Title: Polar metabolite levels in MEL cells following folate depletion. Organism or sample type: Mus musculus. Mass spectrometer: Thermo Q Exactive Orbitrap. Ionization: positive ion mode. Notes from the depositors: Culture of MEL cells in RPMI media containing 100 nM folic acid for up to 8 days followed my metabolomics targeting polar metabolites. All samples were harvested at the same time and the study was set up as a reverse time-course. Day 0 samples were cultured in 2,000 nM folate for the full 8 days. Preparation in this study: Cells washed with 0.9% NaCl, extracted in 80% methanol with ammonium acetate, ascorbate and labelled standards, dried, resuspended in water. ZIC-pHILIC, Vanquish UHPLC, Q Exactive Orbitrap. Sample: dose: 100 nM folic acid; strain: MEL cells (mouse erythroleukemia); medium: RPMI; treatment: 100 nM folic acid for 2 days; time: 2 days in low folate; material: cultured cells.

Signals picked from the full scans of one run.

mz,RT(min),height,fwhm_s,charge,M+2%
221.092,5.61,2.9e5,20,-,-
140.126,5.61,2.3e5,257,-,-
469.436,5.61,2.1e5,19,1,-
647.458,5.61,1.6e5,193,-,-
216.058,5.61,1.2e5,19,-,-
70.065,5.61,8.0e4,46,-,-
328.223,5.61,7.3e4,24,-,-
110.035,5.61,7.2e4,9,-,-
236.124,5.61,6.8e4,7,-,-
172.115,5.64,5.4e5,306,-,-
281.085,5.64,3.4e5,16,1,-
211.200,5.64,9.5e4,55,-,-
311.185,5.64,7.9e4,16,-,-
242.077,5.64,7.5e4,7,-,-
369.213,5.64,6.6e4,23,-,-
158.137,5.66,8.6e4,6,-,-
678.505,5.66,7.9e4,6,-,-
128.045,5.66,7.8e4,7,-,-
167.154,5.69,3.3e5,275,-,-
297.058,5.69,2.4e5,63,-,-
316.211,5.69,7.0e4,7,-,-
162.068,5.71,2.9e5,20,-,-
195.088,5.73,9.0e4,6,-,-
84.056,5.73,8.1e4,11,-,-
172.153,5.73,7.5e4,13,-,-
155.082,5.73,7.4e4,7,-,-
187.108,5.73,6.8e4,10,-,-
277.199,5.76,1.1e5,133,-,-
88.051,5.76,9.6e4,13,-,-
142.123,5.76,9.3e4,72,-,-
210.196,5.78,6.1e5,147,-,-
98.096,5.78,9.9e4,33,-,-
186.196,5.78,8.7e4,9,-,-
157.170,5.78,8.1e4,16,-,-
155.107,5.78,6.6e4,13,-,-
297.165,5.81,1.5e5,11,-,-
330.059,5.81,1.4e5,55,-,-
162.131,5.81,1.4e5,10,-,-
384.403,5.81,1.3e5,18,-,-
285.108,5.81,1.1e5,3,-,-
70.065,5.81,9.0e4,6,-,-
252.053,5.81,8.8e4,12,-,-
184.133,5.81,8.6e4,11,-,-
170.117,5.81,8.3e4,13,-,-
160.153,5.81,8.1e4,16,-,-
388.254,5.81,7.8e4,4,-,-
254.175,5.81,7.8e4,20,-,-
234.097,5.83,3.6e5,21,-,-
810.598,5.83,7.2e4,6,-,-
153.051,5.83,6.9e4,11,-,-
125.107,5.83,6.9e4,17,-,-
172.097,5.83,6.6e4,10,-,-
180.102,5.83,6.6e4,14,-,-
144.065,5.85,4.2e5,29,-,-
344.163,5.85,3.4e5,30,-,-
144.138,5.85,1.6e5,211,-,-
159.169,5.85,7.8e4,7,-,-
211.169,5.85,7.7e4,11,-,-
227.103,5.85,7.6e4,6,-,-
814.687,5.85,6.8e4,6,-,-
140.082,5.88,3.1e5,6,-,-
130.086,5.88,3.0e5,19,-,-
168.090,5.88,2.2e5,26,-,-
73.076,5.88,2.1e5,4,-,-
300.120,5.88,1.6e5,17,-,-
193.064,5.88,1.6e5,79,-,-
126.066,5.88,1.5e5,4,-,-
151.096,5.88,1.4e5,91,-,-
252.108,5.88,1.2e5,13,-,-
354.336,5.88,8.7e4,7,-,-
195.088,5.88,8.4e4,7,-,-
331.002,5.88,8.0e4,6,-,-
400.207,5.88,7.3e4,16,-,-
273.119,5.90,2.7e5,14,-,-
162.132,5.90,1.7e5,4,-,-
162.065,5.90,1.3e5,6,-,-
115.061,5.90,1.2e5,17,-,-
620.436,5.90,1.2e5,30,-,-
247.166,5.90,1.1e5,89,-,-
345.167,5.90,8.5e4,7,-,-
257.152,5.90,8.4e4,10,-,-
281.174,5.90,7.6e4,9,-,-
84.044,5.92,9.2e5,26,-,-
162.069,5.92,7.8e5,14,-,-
223.093,5.92,5.8e5,14,-,-
126.053,5.92,2.9e5,19,-,-
132.097,5.92,2.5e5,9,-,-
150.058,5.92,1.4e5,6,-,-
128.058,5.92,1.4e5,14,-,-
274.090,5.92,1.2e5,10,-,-
155.107,5.92,8.8e4,7,-,-
134.032,5.95,1.1e5,10,-,-
139.113,5.95,9.9e4,6,-,-
250.051,5.95,8.7e4,20,-,-
648.461,5.95,8.3e4,10,-,-
783.569,5.95,7.3e4,11,-,-
747.573,5.95,7.1e4,17,-,-
206.040,5.97,3.5e5,26,-,-
132.107,5.97,2.7e5,7,-,-
132.097,5.97,2.7e5,10,-,-
